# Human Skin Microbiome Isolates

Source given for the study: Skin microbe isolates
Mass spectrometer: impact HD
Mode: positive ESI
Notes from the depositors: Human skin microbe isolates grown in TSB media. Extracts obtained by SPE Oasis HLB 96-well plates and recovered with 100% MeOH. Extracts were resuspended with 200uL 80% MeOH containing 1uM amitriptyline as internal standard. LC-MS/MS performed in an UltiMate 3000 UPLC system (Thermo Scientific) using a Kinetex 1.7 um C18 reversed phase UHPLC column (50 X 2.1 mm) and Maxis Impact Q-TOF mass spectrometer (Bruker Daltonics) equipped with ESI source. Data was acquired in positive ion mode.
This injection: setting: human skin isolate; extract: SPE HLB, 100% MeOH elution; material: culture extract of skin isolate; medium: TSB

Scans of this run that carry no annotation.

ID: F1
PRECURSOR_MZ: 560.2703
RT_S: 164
  (70.032 517)
  (84.049 163)
  (86.029 242)
  (86.067 327)
  (110.043 163)
  (115.059 165)
  (120.055 450)
  (127.061 408)
  (129.077 571)
  (141.079 405)
  (143.058 244)
  (143.095 214)
  (155.059 459)
  (169.076 577)
  (171.055 504)
  (172.086 148)
  (177.083 135)
  (183.131 217)
  (189.067 214)
  (197.109 131)
  (211.128 156)
  (217.116 126)
  (226.104 193)
  (244.115 193)
  (245.099 1000)
  (246.101 141)
  (268.119 122)
  (285.145 118)

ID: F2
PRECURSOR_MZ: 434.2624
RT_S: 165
  (70.032 207)
  (84.050 226)
  (86.066 89)
  (120.055 157)
  (129.077 1000)
  (130.024 74)
  (141.078 128)
  (147.053 301)
  (159.069 83)
  (169.076 153)
  (169.113 71)
  (188.051 159)
  (205.079 80)
  (216.118 111)
  (217.117 88)
  (222.107 85)
  (227.087 79)
  (240.120 134)
  (244.114 602)
  (245.115 74)
  (263.126 69)
  (293.152 83)
  (297.182 86)
  (302.138 481)
  (303.140 81)
  (311.163 141)
  (315.192 97)
  (428.279 69)

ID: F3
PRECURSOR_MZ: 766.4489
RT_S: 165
  (70.033 151)
  (115.060 99)
  (120.054 101)
  (127.062 246)
  (129.077 570)
  (155.059 393)
  (169.113 326)
  (171.055 277)
  (183.130 107)
  (189.068 142)
  (197.110 299)
  (226.102 175)
  (240.120 100)
  (254.136 128)
  (268.152 196)
  (286.166 120)
  (368.185 106)
  (399.253 342)
  (422.233 100)
  (465.244 126)
  (479.258 112)
  (511.289 118)
  (536.314 99)
  (564.314 265)
  (568.307 167)
  (635.354 159)
  (764.433 525)
  (766.448 1000)

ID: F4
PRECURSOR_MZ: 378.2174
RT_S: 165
  (70.032 237)
  (84.050 83)
  (86.066 62)
  (103.026 73)
  (110.044 81)
  (115.060 56)
  (120.055 1000)
  (121.058 94)
  (127.061 176)
  (129.077 249)
  (130.061 106)
  (130.977 62)
  (147.089 219)
  (155.059 732)
  (156.061 69)
  (183.130 380)
  (211.127 108)
  (217.118 136)
  (224.123 68)
  (226.140 134)
  (240.157 123)
  (244.150 852)
  (245.155 64)
  (252.119 182)
  (302.141 87)
  (304.680 117)
  (337.214 266)
  (365.213 165)

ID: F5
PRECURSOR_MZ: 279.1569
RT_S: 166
  (86.067 73)
  (98.947 149)
  (103.026 201)
  (105.041 48)
  (116.960 94)
  (120.054 1000)
  (121.058 60)
  (148.989 62)
  (168.064 45)
  (191.067 53)
  (204.073 42)
  (205.085 40)
  (218.091 50)

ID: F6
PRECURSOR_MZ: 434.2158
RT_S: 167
  (70.032 294)
  (84.013 55)
  (84.050 172)
  (110.044 655)
  (111.047 58)
  (120.054 164)
  (129.077 794)
  (166.040 115)
  (166.065 89)
  (176.098 161)
  (181.041 75)
  (207.133 90)
  (217.117 70)
  (221.123 69)
  (223.139 80)
  (226.103 142)
  (234.108 65)
  (235.106 98)
  (244.114 106)
  (251.136 151)
  (263.125 1000)
  (264.129 177)
  (289.146 77)
  (302.139 79)
  (337.141 100)
  (351.242 68)
  (355.152 106)
  (434.215 110)

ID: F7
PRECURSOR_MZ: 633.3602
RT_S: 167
  (70.032 261)
  (86.030 160)
  (86.066 167)
  (120.054 153)
  (127.063 152)
  (129.077 188)
  (130.025 133)
  (136.052 252)
  (143.058 114)
  (143.094 123)
  (147.053 658)
  (155.059 231)
  (169.112 150)
  (171.055 296)
  (183.130 1000)
  (184.131 127)
  (189.068 216)
  (197.110 168)
  (211.126 584)
  (226.103 109)
  (249.145 173)
  (260.147 319)
  (268.152 110)
  (277.143 136)
  (334.131 99)
  (339.192 99)
  (357.204 947)
  (358.208 225)

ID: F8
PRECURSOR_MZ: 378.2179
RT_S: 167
  (70.033 210)
  (84.049 107)
  (86.065 54)
  (110.045 77)
  (120.055 1000)
  (121.057 58)
  (127.061 223)
  (129.077 311)
  (130.062 133)
  (143.091 63)
  (147.090 205)
  (155.059 594)
  (156.059 83)
  (171.055 58)
  (183.130 396)
  (184.133 70)
  (217.118 95)
  (226.140 123)
  (240.155 115)
  (244.150 846)
  (245.113 64)
  (245.152 147)
  (250.142 52)
  (252.119 172)
  (263.126 68)
  (304.680 156)
  (337.215 369)
  (365.211 140)

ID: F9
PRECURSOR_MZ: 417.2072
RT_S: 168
  (70.032 241)
  (84.013 58)
  (84.051 70)
  (86.029 83)
  (86.068 102)
  (110.044 121)
  (115.060 122)
  (116.044 146)
  (120.055 353)
  (121.058 52)
  (127.061 1000)
  (128.063 129)
  (129.077 237)
  (136.052 76)
  (143.093 78)
  (155.059 691)
  (155.095 55)
  (156.062 72)
  (171.056 109)
  (172.094 55)
  (173.071 69)
  (173.104 51)
  (217.117 160)
  (218.119 48)
  (251.135 49)
  (254.142 54)
  (263.126 81)
  (274.143 69)

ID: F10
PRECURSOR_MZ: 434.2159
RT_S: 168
  (70.032 320)
  (84.013 72)
  (84.050 185)
  (86.066 54)
  (110.044 683)
  (120.055 183)
  (129.077 719)
  (166.040 173)
  (166.065 91)
  (176.098 182)
  (181.041 71)
  (207.132 121)
  (221.123 108)
  (223.140 85)
  (226.102 156)
  (234.109 86)
  (235.104 99)
  (244.113 83)
  (251.136 182)
  (263.125 1000)
  (264.129 155)
  (289.146 76)
  (337.141 122)
  (351.242 89)
  (355.153 148)
  (364.169 54)
  (382.180 65)
  (434.216 106)

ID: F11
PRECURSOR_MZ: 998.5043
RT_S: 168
  (201.088 24)
  (229.085 74)
  (240.119 30)
  (342.175 57)
  (369.168 48)
  (399.199 33)
  (402.227 46)
  (425.217 22)
  (466.227 35)
  (482.258 28)
  (498.271 48)
  (521.271 47)
  (597.270 110)
  (598.273 34)
  (630.328 165)
  (631.332 56)
  (682.361 51)
  (710.356 211)
  (711.359 87)
  (712.357 27)
  (767.380 47)
  (838.453 29)
  (866.450 133)
  (867.450 74)
  (868.451 22)
  (981.480 56)
  (982.482 31)
  (998.504 1000)

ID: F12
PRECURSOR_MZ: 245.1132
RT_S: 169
  (70.032 152)
  (98.032 90)
  (103.026 64)
  (120.055 494)
  (148.051 42)
  (153.043 131)
  (154.051 1000)
  (155.055 55)
  (172.092 203)
  (217.116 73)
  (245.114 48)

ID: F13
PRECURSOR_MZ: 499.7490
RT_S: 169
  (70.032 116)
  (86.030 84)
  (86.067 126)
  (120.055 120)
  (129.077 463)
  (133.036 1000)
  (153.080 90)
  (155.060 99)
  (157.075 123)
  (171.055 107)
  (183.130 79)
  (189.067 154)
  (201.088 241)
  (217.120 79)
  (229.085 271)
  (240.120 238)
  (297.144 103)
  (340.126 84)
  (351.158 137)
  (369.170 202)
  (399.173 137)
  (447.700 320)
  (448.203 94)
  (466.228 82)
  (467.226 216)
  (467.726 133)
  (468.229 100)
  (498.224 184)

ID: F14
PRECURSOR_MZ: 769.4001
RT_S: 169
  (70.032 70)
  (86.030 97)
  (95.019 115)
  (96.015 86)
  (113.033 735)
  (114.030 195)
  (115.060 84)
  (127.062 81)
  (129.077 93)
  (131.057 1000)
  (155.059 260)
  (171.056 168)
  (173.072 825)
  (189.067 113)
  (226.102 205)
  (243.123 213)
  (244.119 84)
  (285.133 153)
  (355.189 214)
  (373.200 276)
  (397.190 435)
  (398.195 98)
  (485.259 82)
  (639.334 120)
  (657.348 210)
  (658.347 78)
  (751.387 84)
  (769.400 614)

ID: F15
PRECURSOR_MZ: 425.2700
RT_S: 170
  (70.032 368)
  (72.048 56)
  (86.066 175)
  (98.031 71)
  (116.044 289)
  (120.054 52)
  (126.030 81)
  (130.976 120)
  (148.988 65)
  (155.059 62)
  (169.113 1000)
  (170.116 107)
  (183.130 844)
  (184.132 87)
  (197.110 492)
  (198.112 48)
  (211.127 954)
  (212.130 116)
  (215.122 117)
  (217.116 43)
  (244.151 46)
  (310.201 143)
  (312.179 75)

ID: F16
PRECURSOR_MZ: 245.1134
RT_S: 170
  (70.032 134)
  (98.031 65)
  (103.026 75)
  (120.055 544)
  (126.053 52)
  (131.025 42)
  (153.043 183)
  (154.051 1000)
  (155.055 60)
  (172.091 183)
  (217.117 55)
  (245.114 57)

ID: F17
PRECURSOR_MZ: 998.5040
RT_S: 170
  (155.059 77)
  (189.067 75)
  (229.085 99)
  (340.125 54)
  (342.175 126)
  (351.154 55)
  (353.208 65)
  (369.165 73)
  (399.198 67)
  (466.225 66)
  (474.200 95)
  (498.274 79)
  (521.267 68)
  (597.270 183)
  (598.276 54)
  (622.028 75)
  (630.328 149)
  (631.330 106)
  (682.361 81)
  (684.347 55)
  (710.356 274)
  (711.356 132)
  (712.353 62)
  (767.380 68)
  (866.443 175)
  (867.447 68)
  (981.478 111)
  (998.503 1000)

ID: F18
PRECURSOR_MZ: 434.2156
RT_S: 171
  (70.033 304)
  (84.049 289)
  (86.029 119)
  (86.065 214)
  (110.044 692)
  (115.060 171)
  (116.044 135)
  (120.054 462)
  (129.077 962)
  (132.077 119)
  (136.051 146)
  (143.093 182)
  (155.058 203)
  (166.042 157)
  (169.112 121)
  (173.109 229)
  (176.099 181)
  (183.129 152)
  (209.076 113)
  (226.103 194)
  (235.104 101)
  (244.115 210)
  (251.136 170)
  (263.124 1000)
  (264.128 134)
  (289.144 113)
  (351.240 150)
  (355.158 192)

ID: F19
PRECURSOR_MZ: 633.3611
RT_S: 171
  (70.032 177)
  (86.066 232)
  (101.043 129)
  (126.030 68)
  (129.077 74)
  (155.059 71)
  (171.056 88)
  (182.061 138)
  (183.130 1000)
  (184.132 118)
  (211.127 966)
  (212.129 156)
  (242.135 203)
  (247.094 173)
  (292.117 697)
  (293.103 572)
  (294.104 103)
  (310.128 432)
  (311.133 76)
  (324.218 137)
  (339.193 450)
  (340.195 121)
  (423.216 63)
  (452.282 166)
  (503.247 70)
  (520.274 400)
  (521.276 114)
  (633.360 513)

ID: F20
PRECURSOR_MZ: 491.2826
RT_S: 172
  (70.032 132)
  (136.051 456)
  (137.055 45)
  (229.139 1000)
  (230.142 140)
  (235.128 146)

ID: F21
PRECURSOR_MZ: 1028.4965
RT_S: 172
  (155.058 71)
  (183.130 100)
  (189.068 84)
  (211.126 96)
  (212.086 334)
  (229.139 57)
  (309.146 133)
  (316.140 102)
  (325.174 65)
  (326.170 58)
  (394.239 95)
  (414.192 111)
  (422.235 257)
  (423.238 90)
  (479.256 59)
  (502.249 1000)
  (503.250 221)
  (527.246 114)
  (624.300 104)
  (696.325 66)
  (713.348 802)
  (714.351 345)
  (715.358 87)
  (737.385 209)
  (738.383 81)
  (794.410 59)
  (881.443 69)
  (1028.494 548)

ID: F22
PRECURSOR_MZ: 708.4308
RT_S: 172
  (70.033 234)
  (120.055 119)
  (127.061 203)
  (129.077 202)
  (143.095 152)
  (155.060 281)
  (171.055 365)
  (171.092 181)
  (183.131 126)
  (189.068 149)
  (197.110 200)
  (199.090 189)
  (213.106 926)
  (214.108 157)
  (226.102 180)
  (233.113 299)
  (296.184 224)
  (298.165 786)
  (299.166 147)
  (312.182 124)
  (369.239 195)
  (395.257 132)
  (397.238 1000)
  (398.242 247)
  (478.294 143)
  (496.309 832)
  (497.309 213)
  (708.425 149)

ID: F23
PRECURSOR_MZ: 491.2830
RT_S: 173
  (70.032 224)
  (116.044 95)
  (120.055 95)
  (129.077 83)
  (136.051 604)
  (137.055 52)
  (183.129 55)
  (226.139 55)
  (227.087 61)
  (229.139 1000)
  (230.142 142)
  (235.128 165)
  (244.114 51)
  (245.114 66)

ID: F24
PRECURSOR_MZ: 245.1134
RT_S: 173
  (70.032 115)
  (98.031 272)
  (103.026 109)
  (120.055 898)
  (121.057 56)
  (153.043 129)
  (154.051 1000)
  (155.055 53)
  (172.092 158)
  (217.117 73)
  (245.113 74)

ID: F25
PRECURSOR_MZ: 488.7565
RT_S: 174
  (70.032 101)
  (116.044 103)
  (120.054 67)
  (129.077 52)
  (136.051 224)
  (227.086 79)
  (229.139 1000)
  (230.141 82)
  (235.128 146)
  (244.113 68)
  (245.113 268)

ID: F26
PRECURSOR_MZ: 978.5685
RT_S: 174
  (70.032 50)
  (129.079 71)
  (155.058 70)
  (171.055 90)
  (189.068 113)
  (226.104 73)
  (244.114 592)
  (245.117 92)
  (285.143 89)
  (286.127 58)
  (408.221 69)
  (426.228 142)
  (427.232 46)
  (440.245 277)
  (441.245 88)
  (511.324 81)
  (523.288 54)
  (539.318 226)
  (553.330 97)
  (622.362 71)
  (623.354 43)
  (707.450 74)
  (708.448 47)
  (735.439 403)
  (736.441 146)
  (975.480 65)
  (976.528 80)
  (978.567 1000)

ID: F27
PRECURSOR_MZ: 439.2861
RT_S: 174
  (70.032 190)
  (86.066 79)
  (98.031 76)
  (126.029 91)
  (183.130 212)
  (195.093 51)
  (211.127 122)
  (229.139 1000)
  (230.142 135)
  (326.197 599)
  (327.200 108)

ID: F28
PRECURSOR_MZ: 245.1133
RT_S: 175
  (70.032 165)
  (98.031 277)
  (103.026 122)
  (120.055 999)
  (121.057 57)
  (126.053 43)
  (137.046 44)
  (153.044 156)
  (154.051 1000)
  (172.091 183)
  (217.116 45)
  (245.113 53)

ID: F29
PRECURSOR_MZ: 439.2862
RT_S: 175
  (70.032 180)
  (86.066 94)
  (98.031 72)
  (126.029 84)
  (129.077 43)
  (169.113 52)
  (183.129 196)
  (195.094 49)
  (211.127 133)
  (229.139 1000)
  (230.142 140)
  (326.197 614)
  (327.200 112)

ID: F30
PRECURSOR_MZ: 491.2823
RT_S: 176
  (70.032 616)
  (84.050 167)
  (86.066 314)
  (102.027 181)
  (110.045 183)
  (116.044 676)
  (120.054 685)
  (127.061 224)
  (129.078 505)
  (136.051 650)
  (155.059 413)
  (169.113 941)
  (171.056 226)
  (175.098 239)
  (183.130 300)
  (197.109 318)
  (217.117 239)
  (226.139 493)
  (227.086 442)
  (229.139 938)
  (230.138 146)
  (245.114 1000)
  (246.115 134)
  (263.124 162)
  (354.206 136)
  (389.211 137)
  (411.229 133)
  (428.253 392)

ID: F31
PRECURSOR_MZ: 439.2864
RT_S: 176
  (70.032 267)
  (84.051 44)
  (86.066 131)
  (98.031 88)
  (126.029 85)
  (129.078 108)
  (169.113 122)
  (183.129 240)
  (195.095 56)
  (197.110 63)
  (211.127 118)
  (229.139 1000)
  (230.142 131)
  (263.124 65)
  (326.161 45)
  (326.197 518)
  (327.200 93)

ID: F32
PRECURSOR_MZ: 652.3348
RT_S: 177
  (70.032 86)
  (136.051 207)
  (183.129 260)
  (211.126 375)
  (212.129 44)
  (233.113 140)
  (261.110 82)
  (279.121 1000)
  (280.124 190)
  (374.199 110)
  (442.192 119)
  (539.249 45)
  (652.335 161)

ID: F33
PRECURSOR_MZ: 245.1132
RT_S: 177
  (70.032 166)
  (71.035 41)
  (91.024 42)
  (98.031 213)
  (103.026 115)
  (105.040 51)
  (111.999 87)
  (120.054 911)
  (121.059 87)
  (131.025 67)
  (137.046 48)
  (148.051 43)
  (153.046 183)
  (154.051 1000)
  (155.055 53)
  (172.090 179)
  (217.114 41)
  (245.111 75)

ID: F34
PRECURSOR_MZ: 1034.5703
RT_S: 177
  (70.031 35)
  (115.061 28)
  (127.064 37)
  (129.076 30)
  (169.113 30)
  (171.055 76)
  (183.131 22)
  (189.067 61)
  (226.110 23)
  (244.114 28)
  (268.118 29)
  (279.119 24)
  (285.143 36)
  (286.129 31)
  (326.199 24)
  (382.199 28)
  (399.180 21)
  (414.192 45)
  (415.200 34)
  (437.202 31)
  (468.251 21)
  (554.271 23)
  (665.343 21)
  (794.495 31)
  (1030.546 36)
  (1031.531 44)
  (1032.495 30)
  (1034.568 1000)

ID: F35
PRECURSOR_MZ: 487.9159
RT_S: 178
  (70.032 284)
  (84.013 92)
  (84.050 250)
  (102.027 113)
  (116.044 1000)
  (117.047 61)
  (120.055 158)
  (129.077 431)
  (136.051 230)
  (169.113 307)
  (181.077 71)
  (181.114 83)
  (195.094 61)
  (197.109 141)
  (213.106 58)
  (217.116 161)
  (226.138 371)
  (227.086 317)
  (227.143 63)
  (240.119 146)
  (245.113 129)
  (258.130 77)
  (263.125 93)
  (326.160 102)
  (371.166 89)
  (371.200 69)
  (389.178 146)
  (389.210 119)

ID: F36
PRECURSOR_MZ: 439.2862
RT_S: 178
  (70.032 299)
  (86.066 177)
  (98.031 77)
  (120.055 119)
  (126.030 92)
  (129.077 100)
  (136.051 138)
  (165.033 100)
  (169.112 67)
  (183.129 683)
  (184.132 54)
  (195.094 64)
  (197.109 52)
  (211.126 366)
  (229.138 1000)
  (230.143 122)
  (263.123 42)
  (272.122 98)
  (315.167 60)
  (326.197 545)
  (327.198 88)
  (375.176 55)
  (403.170 64)

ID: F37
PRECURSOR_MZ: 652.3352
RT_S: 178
  (70.032 185)
  (86.030 71)
  (86.066 72)
  (115.060 54)
  (116.045 40)
  (120.055 54)
  (127.060 83)
  (129.077 114)
  (136.051 265)
  (137.053 50)
  (143.059 65)
  (143.094 42)
  (155.059 115)
  (169.112 51)
  (171.055 150)
  (183.129 235)
  (189.068 129)
  (211.127 384)
  (212.129 55)
  (226.101 43)
  (233.114 94)
  (244.116 43)
  (261.109 116)
  (279.121 1000)
  (280.124 165)
  (374.200 151)
  (442.192 102)
  (652.334 145)

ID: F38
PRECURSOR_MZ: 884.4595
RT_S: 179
  (70.033 123)
  (115.059 152)
  (120.055 108)
  (129.077 115)
  (155.060 278)
  (169.076 132)
  (171.057 240)
  (189.068 169)
  (201.088 160)
  (212.087 134)
  (226.103 135)
  (227.086 129)
  (229.087 188)
  (240.118 112)
  (244.114 225)
  (342.177 189)
  (351.157 118)
  (369.172 110)
  (516.283 291)
  (517.287 125)
  (521.271 120)
  (597.269 275)
  (598.271 133)
  (682.365 138)
  (710.354 349)
  (711.357 181)
  (882.477 118)
  (884.460 1000)

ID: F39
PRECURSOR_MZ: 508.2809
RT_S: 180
  (70.032 310)
  (120.054 291)
  (129.077 163)
  (136.051 913)
  (137.054 88)
  (147.090 198)
  (155.059 479)
  (183.130 415)
  (217.117 750)
  (218.120 117)
  (226.139 163)
  (229.139 133)
  (233.112 343)
  (240.156 147)
  (244.151 1000)
  (245.114 273)
  (245.153 140)
  (252.120 306)
  (261.109 344)
  (304.681 128)
  (337.214 790)
  (338.217 189)
  (365.210 504)
  (366.214 100)
  (408.184 78)
  (426.746 108)
  (484.289 111)
  (508.281 72)

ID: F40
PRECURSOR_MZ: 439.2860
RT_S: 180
  (70.032 165)
  (86.066 141)
  (98.031 42)
  (116.044 167)
  (126.030 51)
  (183.129 1000)
  (184.132 114)
  (211.127 752)
  (212.129 96)
  (229.138 320)
  (324.217 65)
  (326.197 153)

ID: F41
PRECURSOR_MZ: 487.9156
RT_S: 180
  (70.032 289)
  (84.013 122)
  (84.050 233)
  (102.026 129)
  (104.025 88)
  (115.060 105)
  (116.044 1000)
  (120.055 222)
  (129.077 440)
  (136.051 264)
  (169.112 402)
  (181.114 71)
  (197.109 169)
  (201.087 83)
  (213.107 75)
  (217.117 270)
  (226.139 364)
  (227.087 365)
  (240.118 113)
  (245.114 215)
  (263.125 102)
  (326.165 101)
  (360.183 78)
  (371.165 89)
  (371.199 64)
  (376.160 156)
  (389.177 169)
  (389.210 101)

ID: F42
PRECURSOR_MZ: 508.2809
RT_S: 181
  (70.032 318)
  (120.055 242)
  (129.077 144)
  (136.051 1000)
  (137.054 95)
  (147.090 182)
  (155.059 408)
  (183.129 366)
  (217.117 663)
  (218.120 92)
  (226.139 150)
  (229.138 911)
  (230.141 182)
  (233.113 270)
  (240.155 115)
  (244.151 820)
  (245.114 228)
  (245.154 107)
  (249.145 106)
  (252.120 240)
  (261.110 256)
  (304.681 96)
  (337.214 718)
  (338.218 145)
  (365.210 425)
  (366.213 97)
  (426.746 86)
  (484.288 82)

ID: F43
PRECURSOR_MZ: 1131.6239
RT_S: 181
  (155.061 5)
  (169.112 5)
  (189.068 9)
  (213.104 10)
  (393.215 8)
  (394.216 5)
  (508.279 11)
  (565.306 7)
  (607.342 6)
  (678.385 6)
  (891.542 16)
  (892.539 6)
  (959.543 7)
  (1131.623 1000)

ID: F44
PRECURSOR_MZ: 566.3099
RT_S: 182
  (70.032 146)
  (86.066 55)
  (127.062 56)
  (155.059 78)
  (169.112 1000)
  (170.116 103)
  (171.055 62)
  (173.070 73)
  (197.110 243)
  (241.066 68)
  (254.136 50)
  (255.083 61)
  (310.126 48)
  (310.200 52)
  (312.157 90)
  (329.183 103)
  (338.124 419)
  (339.127 73)
  (393.214 68)
  (409.201 308)
  (410.206 63)
  (410.243 90)
  (437.198 288)
  (438.199 67)
  (446.270 116)
  (446.770 65)
  (525.312 325)
  (526.315 89)

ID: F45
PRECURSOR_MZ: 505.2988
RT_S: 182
  (70.032 385)
  (84.050 66)
  (86.066 90)
  (119.022 64)
  (120.054 236)
  (127.062 96)
  (129.077 175)
  (136.051 1000)
  (137.054 76)
  (147.090 155)
  (155.060 596)
  (183.130 436)
  (211.091 101)
  (217.116 429)
  (226.139 106)
  (229.138 798)
  (230.142 116)
  (233.113 198)
  (240.156 168)
  (244.150 572)
  (245.113 156)
  (249.145 103)
  (252.120 289)
  (261.109 162)
  (337.214 499)
  (338.218 97)
  (365.209 237)
  (484.288 64)

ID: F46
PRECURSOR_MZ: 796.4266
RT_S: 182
  (70.032 123)
  (86.066 99)
  (101.043 100)
  (120.055 89)
  (129.077 81)
  (136.051 95)
  (155.059 131)
  (171.055 176)
  (183.129 446)
  (189.066 107)
  (211.128 488)
  (212.128 75)
  (226.105 88)
  (242.135 144)
  (249.145 194)
  (254.135 75)
  (277.142 150)
  (292.118 525)
  (293.103 448)
  (294.103 79)
  (310.129 592)
  (339.193 676)
  (340.196 121)
  (374.199 118)
  (423.217 112)
  (520.272 1000)
  (521.277 379)
  (796.427 81)

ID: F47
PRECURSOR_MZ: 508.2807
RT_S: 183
  (70.032 313)
  (86.066 140)
  (120.055 358)
  (127.062 134)
  (129.077 179)
  (136.052 1000)
  (147.090 170)
  (155.059 478)
  (156.059 99)
  (183.130 433)
  (217.117 637)
  (218.121 110)
  (226.138 168)
  (229.139 649)
  (233.112 262)
  (240.155 129)
  (244.150 803)
  (245.114 266)
  (245.154 95)
  (252.119 261)
  (253.118 129)
  (261.109 330)
  (304.681 119)
  (337.214 708)
  (338.218 153)
  (365.210 478)
  (366.212 113)
  (484.289 96)

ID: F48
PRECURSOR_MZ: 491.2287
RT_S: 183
  (70.032 425)
  (84.049 140)
  (86.066 118)
  (104.025 700)
  (116.044 573)
  (120.055 888)
  (121.058 114)
  (129.077 281)
  (136.051 349)
  (155.059 112)
  (169.112 103)
  (173.090 101)
  (181.077 220)
  (201.088 492)
  (217.117 1000)
  (218.119 169)
  (226.137 146)
  (229.085 366)
  (229.138 468)
  (235.130 103)
  (245.114 679)
  (246.117 113)
  (263.126 507)
  (328.156 171)
  (358.147 92)
  (360.182 152)
  (376.161 594)
  (377.164 148)

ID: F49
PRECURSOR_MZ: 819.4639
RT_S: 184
  (70.032 107)
  (86.029 68)
  (116.044 92)
  (127.061 63)
  (129.077 57)
  (155.059 133)
  (169.112 152)
  (171.056 130)
  (187.089 58)
  (189.068 113)
  (197.110 113)
  (213.106 1000)
  (214.111 114)
  (226.102 63)
  (244.114 119)
  (302.159 60)
  (310.130 94)
  (341.174 326)
  (342.173 70)
  (381.206 262)
  (382.207 57)
  (409.202 566)
  (410.205 134)
  (480.281 138)
  (508.273 565)
  (509.277 190)
  (607.343 164)
  (608.354 64)

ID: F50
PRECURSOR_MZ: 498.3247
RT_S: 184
  (70.032 99)
  (86.066 65)
  (120.054 48)
  (127.061 436)
  (129.076 46)
  (155.059 1000)
  (156.062 77)
  (183.129 86)
  (185.145 41)
  (211.126 48)
  (240.155 232)
  (268.152 193)
  (269.156 43)
  (339.229 79)

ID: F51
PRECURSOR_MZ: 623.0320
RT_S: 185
  (269.924 55)
  (287.936 41)
  (289.931 80)
  (290.915 43)
  (291.926 43)
  (331.944 128)
  (351.952 100)
  (353.948 47)
  (373.956 44)
  (393.964 230)
  (395.959 44)
  (413.972 151)
  (415.966 129)
  (455.982 201)
  (457.979 63)
  (475.990 247)
  (477.985 369)
  (478.985 44)
  (540.004 1000)
  (541.007 93)
  (558.015 336)
  (623.032 937)
